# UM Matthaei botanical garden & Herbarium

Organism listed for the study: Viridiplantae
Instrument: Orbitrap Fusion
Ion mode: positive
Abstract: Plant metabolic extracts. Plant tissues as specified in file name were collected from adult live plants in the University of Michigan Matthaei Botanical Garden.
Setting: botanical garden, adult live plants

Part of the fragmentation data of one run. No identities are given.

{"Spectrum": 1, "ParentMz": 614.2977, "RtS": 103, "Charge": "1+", "peak_mz": [582.272, 263.146, 232.928, 362.887, 458.854, 380.896, 250.939, 344.878, 214.918, 476.868, 614.302, 246.120, 346.910, 176.093, 364.920, 442.883, 407.187, 582.358, 565.248, 459.860, 540.252, 221.125, 474.832, 598.380, 447.497, 234.962, 217.097, 147.853], "int": [1000, 370, 370, 309, 257, 192, 186, 123, 120, 110, 96, 94, 85, 81, 78, 69, 64, 55, 47, 46, 43, 40, 35, 32, 32, 30, 30, 27]}

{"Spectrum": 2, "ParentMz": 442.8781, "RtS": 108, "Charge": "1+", "peak_mz": [373.908, 355.898, 232.928, 234.961, 250.939, 372.908, 216.951, 391.921, 84.960, 354.898, 218.984, 384.852, 337.885, 393.862, 214.917, 396.875, 378.917, 235.962, 346.909, 217.951, 319.878, 257.976, 419.890, 220.981, 378.865, 364.918, 396.922, 370.875], "int": [1000, 945, 498, 367, 295, 274, 243, 216, 216, 212, 151, 143, 105, 101, 97, 94, 62, 60, 53, 53, 49, 45, 45, 43, 43, 41, 41, 41]}

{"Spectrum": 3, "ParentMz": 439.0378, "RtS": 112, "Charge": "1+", "peak_mz": [96.922, 365.105, 381.079, 203.052, 185.042], "int": [1000, 824, 213, 108, 74]}

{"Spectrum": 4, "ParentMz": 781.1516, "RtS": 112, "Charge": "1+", "peak_mz": [365.105, 96.922, 381.079, 439.037], "int": [1000, 866, 479, 230]}

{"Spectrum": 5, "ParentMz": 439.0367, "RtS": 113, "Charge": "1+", "peak_mz": [96.922, 365.105, 381.079, 203.052, 185.042], "int": [1000, 831, 221, 104, 64]}

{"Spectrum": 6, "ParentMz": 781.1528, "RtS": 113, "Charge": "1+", "peak_mz": [365.106, 96.922, 381.079, 439.038, 196.065, 403.363, 240.026, 655.946, 493.154, 279.216, 93.896], "int": [1000, 851, 616, 298, 198, 65, 64, 62, 60, 51, 48]}

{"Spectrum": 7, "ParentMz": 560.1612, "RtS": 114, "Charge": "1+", "peak_mz": [365.105, 218.046, 203.052, 185.042], "int": [1000, 255, 117, 87]}

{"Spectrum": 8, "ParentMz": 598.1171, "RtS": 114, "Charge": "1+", "peak_mz": [256.001, 196.064, 413.088, 415.085, 403.106, 414.092, 305.076, 197.067, 365.107, 554.176, 402.103, 198.060, 373.686], "int": [1000, 415, 150, 97, 83, 65, 57, 34, 33, 30, 27, 24, 21]}

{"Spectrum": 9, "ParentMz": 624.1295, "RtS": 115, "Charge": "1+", "peak_mz": [429.065, 234.019, 218.046, 234.041, 218.025, 447.082, 74.001, 196.064, 513.258, 471.413, 302.201], "int": [1000, 759, 703, 476, 53, 42, 36, 35, 33, 32, 29]}

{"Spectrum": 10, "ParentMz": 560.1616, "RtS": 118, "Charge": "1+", "peak_mz": [365.105, 218.046, 203.052, 185.042], "int": [1000, 278, 125, 91]}

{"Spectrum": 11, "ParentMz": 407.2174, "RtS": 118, "peak_mz": [196.064, 212.058, 407.217, 245.164, 163.122], "int": [1000, 785, 188, 62, 34]}

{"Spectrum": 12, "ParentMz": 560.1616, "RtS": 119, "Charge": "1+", "peak_mz": [365.105, 218.046, 203.052, 185.042, 278.054], "int": [1000, 266, 122, 85, 23]}

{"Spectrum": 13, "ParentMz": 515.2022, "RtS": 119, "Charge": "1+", "peak_mz": [515.202, 261.028, 469.195, 353.038, 341.148, 321.048, 232.997, 335.029, 279.037, 317.019, 432.129, 263.006, 251.007, 472.157, 291.038, 219.017, 381.071, 293.016, 351.062, 458.142, 399.081, 273.028, 243.017, 497.193, 170.996, 497.079, 323.054, 201.007], "int": [1000, 170, 125, 97, 83, 83, 82, 68, 64, 58, 53, 47, 44, 39, 34, 32, 28, 26, 26, 24, 23, 21, 21, 21, 20, 18, 18, 18]}

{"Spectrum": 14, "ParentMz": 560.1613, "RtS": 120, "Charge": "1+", "peak_mz": [365.105, 218.046, 203.052, 185.042, 278.055], "int": [1000, 262, 124, 77, 23]}

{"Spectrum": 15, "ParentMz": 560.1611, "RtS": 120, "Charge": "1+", "peak_mz": [365.105, 218.045, 203.052, 185.042, 278.056], "int": [1000, 258, 128, 106, 26]}

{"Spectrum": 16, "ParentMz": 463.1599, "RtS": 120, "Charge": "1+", "peak_mz": [136.062, 268.104, 301.007, 319.018, 282.997], "int": [1000, 928, 155, 86, 35]}

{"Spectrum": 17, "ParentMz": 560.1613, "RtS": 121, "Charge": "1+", "peak_mz": [365.105, 218.046, 203.052, 185.042, 395.886, 116.054], "int": [1000, 224, 118, 62, 22, 21]}

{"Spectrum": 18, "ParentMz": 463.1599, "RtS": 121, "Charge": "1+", "peak_mz": [136.062, 268.103, 301.008, 337.660, 337.696, 337.749, 319.019, 282.996, 105.024, 82.879], "int": [1000, 868, 133, 45, 31, 25, 25, 23, 21, 21]}

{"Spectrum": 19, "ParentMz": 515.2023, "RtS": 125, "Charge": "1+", "peak_mz": [515.202, 469.197, 432.129, 341.150, 337.689, 261.028, 232.996, 458.143, 279.039, 472.161], "int": [1000, 157, 112, 66, 45, 36, 33, 27, 18, 18]}

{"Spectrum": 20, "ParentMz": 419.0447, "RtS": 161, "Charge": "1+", "peak_mz": [419.045, 335.024, 349.040, 317.015, 224.987, 378.039, 337.689, 337.654, 86.097, 72.082, 396.051, 127.040, 305.014, 356.994, 82.896], "int": [1000, 451, 179, 107, 65, 60, 55, 54, 51, 49, 44, 39, 36, 34, 30]}

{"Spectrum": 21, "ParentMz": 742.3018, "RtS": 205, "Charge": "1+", "peak_mz": [418.196, 580.247, 194.081, 282.182, 418.247, 395.107, 136.829, 112.936, 130.139, 331.268, 417.503, 87.065], "int": [1000, 139, 125, 86, 78, 68, 64, 56, 54, 54, 54, 51]}

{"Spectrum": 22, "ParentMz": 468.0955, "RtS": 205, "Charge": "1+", "peak_mz": [294.042, 468.095, 71.050, 224.001, 220.117, 437.742, 214.890, 214.080], "int": [1000, 923, 201, 77, 23, 22, 22, 21]}

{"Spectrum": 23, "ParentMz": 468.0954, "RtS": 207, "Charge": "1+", "peak_mz": [294.043, 468.095, 71.050, 224.001, 276.031, 450.083, 415.993], "int": [1000, 842, 189, 86, 45, 22, 21]}

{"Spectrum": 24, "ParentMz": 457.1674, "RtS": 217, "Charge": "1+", "peak_mz": [457.168, 439.102, 70.066, 86.097, 359.136, 447.391, 106.869], "int": [1000, 135, 118, 90, 83, 56, 51]}

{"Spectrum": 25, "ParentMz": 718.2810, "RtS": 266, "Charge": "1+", "peak_mz": [492.176, 166.086, 524.202, 359.123, 464.181, 371.124, 339.097, 327.097, 446.172, 506.191, 138.091, 474.165, 341.114, 448.186, 299.102, 436.188, 418.179, 283.106, 654.228, 311.100, 396.801, 353.110, 359.078, 472.255, 136.076], "int": [1000, 839, 665, 434, 432, 271, 152, 151, 124, 103, 96, 69, 39, 35, 34, 31, 30, 30, 24, 22, 22, 21, 21, 21, 20]}

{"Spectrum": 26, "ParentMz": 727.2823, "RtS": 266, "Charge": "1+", "peak_mz": [339.097, 659.234, 389.134, 303.133, 295.108, 691.260, 677.245, 285.123, 615.248, 425.135, 357.106, 321.086, 663.267, 709.271, 329.112, 82.877, 86.097], "int": [1000, 524, 396, 242, 156, 117, 112, 95, 76, 72, 69, 60, 58, 56, 42, 40, 33]}

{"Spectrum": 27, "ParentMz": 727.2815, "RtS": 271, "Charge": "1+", "peak_mz": [339.097, 659.234, 303.134, 295.107, 389.134, 677.243, 285.123, 615.244, 313.118, 321.087, 425.133, 423.118, 321.143, 613.228, 381.142, 379.131, 166.086, 217.097, 641.222, 86.097, 357.107, 275.137, 407.129, 691.257, 237.124, 537.390, 589.125, 225.221], "int": [1000, 692, 188, 186, 124, 116, 90, 82, 78, 65, 64, 48, 42, 41, 40, 36, 36, 34, 31, 29, 29, 27, 26, 25, 24, 23, 22, 21]}

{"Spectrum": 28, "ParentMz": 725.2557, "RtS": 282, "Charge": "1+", "peak_mz": [212.092, 341.113, 204.065, 675.229, 373.139, 182.081, 194.081, 297.123, 313.119, 325.116, 357.144, 657.221, 166.085, 271.108, 647.235, 631.239, 707.257, 319.129, 689.243, 508.208, 510.153, 200.092, 317.114, 301.119, 333.141, 629.226, 323.102, 299.103], "int": [1000, 787, 719, 474, 407, 400, 384, 313, 270, 265, 162, 147, 145, 112, 112, 111, 108, 107, 106, 101, 87, 83, 79, 71, 70, 68, 65, 64]}

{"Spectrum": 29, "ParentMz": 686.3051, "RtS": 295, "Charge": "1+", "peak_mz": [196.097, 354.133, 121.065, 462.190, 488.170, 201.054, 460.174, 325.107, 323.091, 272.127], "int": [1000, 546, 126, 99, 76, 68, 63, 55, 37, 33]}

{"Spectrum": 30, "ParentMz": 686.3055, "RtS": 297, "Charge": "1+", "peak_mz": [196.097, 354.133, 121.065, 462.190, 488.169, 325.107, 201.054, 460.175, 323.091, 272.128, 364.118, 491.215], "int": [1000, 586, 121, 114, 103, 71, 69, 65, 45, 41, 25, 21]}

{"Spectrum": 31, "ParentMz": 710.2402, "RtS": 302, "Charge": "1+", "peak_mz": [710.241, 351.104, 352.115, 548.188, 498.173, 335.110, 337.090, 204.065, 336.119, 189.052, 396.142, 515.172, 205.069, 218.055, 160.073, 186.052, 321.094, 259.058, 175.037, 173.021, 215.031, 514.170, 353.122, 185.040, 337.129, 187.059, 232.057, 323.096], "int": [1000, 386, 203, 186, 123, 82, 57, 51, 44, 41, 36, 35, 23, 22, 19, 18, 18, 16, 15, 15, 15, 14, 13, 11, 10, 9, 9, 8]}

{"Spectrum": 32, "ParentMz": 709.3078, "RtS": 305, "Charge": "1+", "peak_mz": [520.208, 552.234, 367.128, 488.181, 355.128, 204.065, 627.244, 492.211, 474.163, 325.119, 166.086], "int": [1000, 323, 210, 91, 85, 59, 55, 46, 38, 36, 27]}

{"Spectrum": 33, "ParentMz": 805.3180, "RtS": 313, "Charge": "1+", "peak_mz": [462.190, 460.175, 201.054, 354.133, 488.170, 121.065, 325.106, 272.128, 323.091, 364.118, 650.224, 338.138, 297.112, 622.228, 625.253, 291.065, 175.075, 299.128, 164.070, 177.055, 85.029, 624.244, 137.060, 265.087, 488.236, 293.082, 369.098, 516.185], "int": [1000, 555, 517, 484, 453, 409, 380, 303, 241, 207, 187, 153, 122, 62, 59, 59, 59, 56, 55, 47, 46, 45, 44, 41, 30, 27, 26, 24]}

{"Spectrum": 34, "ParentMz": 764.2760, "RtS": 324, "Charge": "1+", "peak_mz": [390.131, 345.096, 372.119, 195.065, 389.123, 585.196, 319.118, 181.086, 180.078, 329.100, 239.090, 371.111, 191.070, 193.050, 197.082, 139.076, 745.953, 223.097, 390.080, 209.045, 153.054, 179.071, 234.876, 301.215, 267.795, 344.128, 181.050, 176.984], "int": [1000, 999, 755, 501, 402, 354, 291, 290, 274, 201, 141, 132, 92, 85, 84, 84, 84, 68, 58, 51, 50, 48, 48, 48, 47, 44, 44, 42]}

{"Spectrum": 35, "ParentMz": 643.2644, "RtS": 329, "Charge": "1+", "peak_mz": [338.138, 259.096, 121.065, 148.076, 367.164, 462.190, 204.102, 272.129, 364.116, 501.202, 325.106, 354.133, 488.168, 201.054, 230.081, 218.082, 297.112, 175.076, 86.097, 244.059, 451.997, 164.070], "int": [1000, 808, 207, 179, 123, 116, 76, 68, 64, 61, 60, 43, 37, 36, 34, 32, 31, 27, 23, 23, 22, 22]}

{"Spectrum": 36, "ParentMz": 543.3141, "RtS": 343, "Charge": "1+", "peak_mz": [543.313, 381.261, 481.313, 203.053, 363.252, 337.805], "int": [1000, 727, 219, 34, 17, 15]}

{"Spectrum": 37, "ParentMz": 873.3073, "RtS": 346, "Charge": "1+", "peak_mz": [462.191, 325.107, 351.086, 625.253, 488.170, 307.096, 293.082, 121.065, 201.054, 127.039, 138.092, 164.071, 175.039, 85.029, 308.069], "int": [1000, 884, 283, 186, 176, 161, 59, 55, 38, 37, 35, 30, 28, 23, 23]}

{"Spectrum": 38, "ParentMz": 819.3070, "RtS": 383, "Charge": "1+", "peak_mz": [385.102, 367.091, 339.098, 285.123, 447.178, 787.284, 625.228, 819.311, 259.146, 421.198, 337.855, 337.816, 438.202, 657.252, 745.886, 385.146, 754.898, 349.080, 763.123, 271.273], "int": [1000, 718, 387, 320, 234, 213, 211, 193, 169, 160, 144, 113, 85, 84, 75, 70, 66, 61, 57, 54]}

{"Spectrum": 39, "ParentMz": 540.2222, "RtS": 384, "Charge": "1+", "peak_mz": [195.065, 345.133, 153.054, 149.060, 164.071, 121.065, 328.194, 150.067, 133.028, 102.090, 124.123, 63.946, 67.067], "int": [1000, 435, 396, 267, 82, 49, 40, 31, 30, 28, 24, 23, 22]}

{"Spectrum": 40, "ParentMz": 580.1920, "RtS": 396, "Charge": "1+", "peak_mz": [401.098, 383.087, 365.077, 355.094, 178.050, 339.097, 337.081, 347.065, 313.117, 345.145, 192.065, 222.040, 401.151, 136.076, 305.789, 204.030, 574.683, 414.446, 384.195, 60.005, 175.071, 124.916, 76.987, 59.072], "int": [1000, 427, 259, 168, 109, 107, 104, 71, 70, 67, 62, 57, 48, 41, 41, 37, 34, 33, 32, 32, 31, 28, 27, 25]}

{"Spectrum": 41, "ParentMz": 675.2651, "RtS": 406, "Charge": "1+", "peak_mz": [675.265, 644.249, 657.254, 643.237, 337.830, 616.215, 497.185, 645.261, 337.794, 330.378, 82.878, 337.891, 557.198, 340.415, 57.048], "int": [1000, 159, 128, 89, 31, 21, 18, 18, 16, 13, 13, 12, 12, 12, 9]}

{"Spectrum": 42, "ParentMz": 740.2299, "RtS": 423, "peak_mz": [740.230, 599.503, 545.164, 382.101, 698.218, 355.102, 414.093, 577.154, 409.088, 517.172, 426.117, 458.133, 397.113, 544.159, 306.279, 337.275, 367.076, 438.118, 514.152, 263.237, 383.111, 219.063, 354.107, 429.100, 351.083, 528.160, 680.209, 187.807], "int": [1000, 323, 255, 240, 138, 103, 83, 82, 68, 46, 32, 32, 31, 31, 29, 21, 21, 19, 17, 17, 14, 14, 13, 13, 12, 11, 10, 10]}

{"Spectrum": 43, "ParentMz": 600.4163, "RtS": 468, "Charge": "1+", "peak_mz": [145.101, 121.101, 107.086, 157.101, 255.174, 159.117, 171.117, 119.086, 133.101, 221.154, 109.101, 167.106, 197.132, 95.086, 185.132, 173.133, 93.070, 233.153, 183.117, 209.132, 81.070, 223.148, 123.080, 195.116, 199.148, 105.070, 211.148, 147.116], "int": [1000, 987, 982, 955, 883, 847, 794, 756, 746, 742, 737, 686, 632, 581, 579, 575, 547, 529, 522, 512, 487, 477, 464, 452, 449, 434, 434, 416]}

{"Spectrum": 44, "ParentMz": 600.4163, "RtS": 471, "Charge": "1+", "peak_mz": [121.101, 157.101, 221.153, 145.101, 107.086, 119.086, 255.174, 171.117, 133.101, 159.117, 95.086, 185.132, 167.106, 93.070, 209.133, 109.101, 197.132, 233.153, 173.132, 81.070, 600.415, 165.091, 105.070, 123.081, 211.148, 131.086, 199.148, 183.117], "int": [1000, 993, 903, 897, 863, 794, 777, 773, 730, 646, 584, 583, 583, 576, 575, 565, 554, 548, 531, 517, 497, 448, 441, 438, 406, 401, 399, 399]}

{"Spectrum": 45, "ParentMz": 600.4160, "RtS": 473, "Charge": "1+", "peak_mz": [121.101, 157.101, 221.154, 255.174, 145.101, 107.086, 171.117, 159.117, 119.086, 109.101, 93.070, 133.101, 173.132, 197.132, 123.080, 185.132, 209.133, 233.154, 223.148, 81.070, 211.148, 167.107, 95.086, 183.117, 147.117, 105.070, 165.091, 199.148], "int": [1000, 922, 909, 900, 832, 799, 795, 778, 755, 621, 592, 585, 580, 567, 548, 539, 534, 530, 517, 501, 491, 483, 479, 476, 450, 448, 442, 419]}

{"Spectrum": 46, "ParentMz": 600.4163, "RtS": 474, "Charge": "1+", "peak_mz": [145.101, 255.174, 157.101, 121.101, 221.154, 119.086, 107.086, 171.117, 159.117, 133.101, 93.070, 109.102, 197.132, 95.086, 167.106, 185.132, 233.153, 165.091, 223.148, 209.132, 173.132, 81.070, 211.148, 123.080, 147.117, 199.148, 175.111, 143.085], "int": [1000, 909, 885, 869, 842, 832, 762, 737, 729, 657, 626, 623, 567, 519, 504, 500, 497, 472, 465, 462, 460, 457, 457, 455, 428, 422, 418, 402]}

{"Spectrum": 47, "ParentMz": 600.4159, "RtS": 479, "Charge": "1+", "peak_mz": [121.101, 221.153, 255.174, 107.086, 171.117, 157.101, 159.117, 145.101, 119.086, 197.132, 93.070, 133.101, 95.086, 81.070, 233.153, 109.101, 165.091, 203.143, 211.147, 167.107, 352.239, 173.132, 185.132, 183.117, 209.133, 105.070, 223.148, 123.080], "int": [1000, 996, 911, 883, 768, 753, 747, 743, 694, 683, 604, 603, 567, 546, 521, 514, 503, 503, 498, 493, 488, 466, 456, 452, 442, 412, 399, 386]}

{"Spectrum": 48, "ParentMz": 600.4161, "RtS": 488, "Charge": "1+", "peak_mz": [107.086, 145.101, 157.101, 255.174, 121.101, 171.117, 159.117, 133.101, 221.154, 119.086, 185.132, 209.132, 197.132, 233.153, 173.132, 93.070, 109.101, 167.107, 105.070, 95.086, 211.148, 223.148, 143.085, 123.081, 81.070, 183.117, 195.117, 175.111], "int": [1000, 994, 974, 968, 937, 918, 838, 794, 779, 778, 656, 621, 607, 586, 576, 566, 562, 554, 522, 498, 486, 470, 466, 460, 455, 448, 419, 418]}

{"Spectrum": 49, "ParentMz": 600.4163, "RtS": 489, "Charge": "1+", "peak_mz": [255.174, 157.101, 121.101, 145.101, 159.117, 107.086, 119.086, 171.117, 221.154, 133.101, 197.132, 167.107, 233.153, 209.133, 109.101, 185.132, 173.132, 93.070, 199.148, 223.148, 143.085, 195.117, 123.081, 183.117, 147.117, 105.070, 175.112, 211.148], "int": [1000, 955, 913, 850, 827, 764, 726, 719, 667, 606, 592, 583, 569, 557, 546, 546, 498, 486, 474, 440, 435, 427, 427, 421, 415, 406, 404, 394]}

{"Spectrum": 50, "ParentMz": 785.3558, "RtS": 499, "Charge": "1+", "peak_mz": [184.073, 455.188, 785.354, 185.077, 395.167, 491.262, 86.097, 186.078, 437.179, 413.178, 191.032, 535.284], "int": [1000, 667, 406, 154, 92, 53, 38, 36, 36, 24, 24, 21]}

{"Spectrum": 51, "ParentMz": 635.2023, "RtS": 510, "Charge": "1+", "peak_mz": [374.988, 314.967, 635.203, 392.999, 410.196, 409.190, 338.968, 333.150, 416.013, 335.258, 356.977, 300.951, 313.093, 335.155, 407.184, 272.956, 286.973, 339.110, 575.181, 208.995, 334.153, 235.010, 200.970, 318.962, 617.200, 373.990, 89.060, 215.021], "int": [1000, 286, 282, 225, 171, 153, 142, 126, 119, 119, 112, 107, 91, 78, 66, 64, 63, 58, 57, 54, 49, 47, 46, 40, 38, 34, 33, 32]}
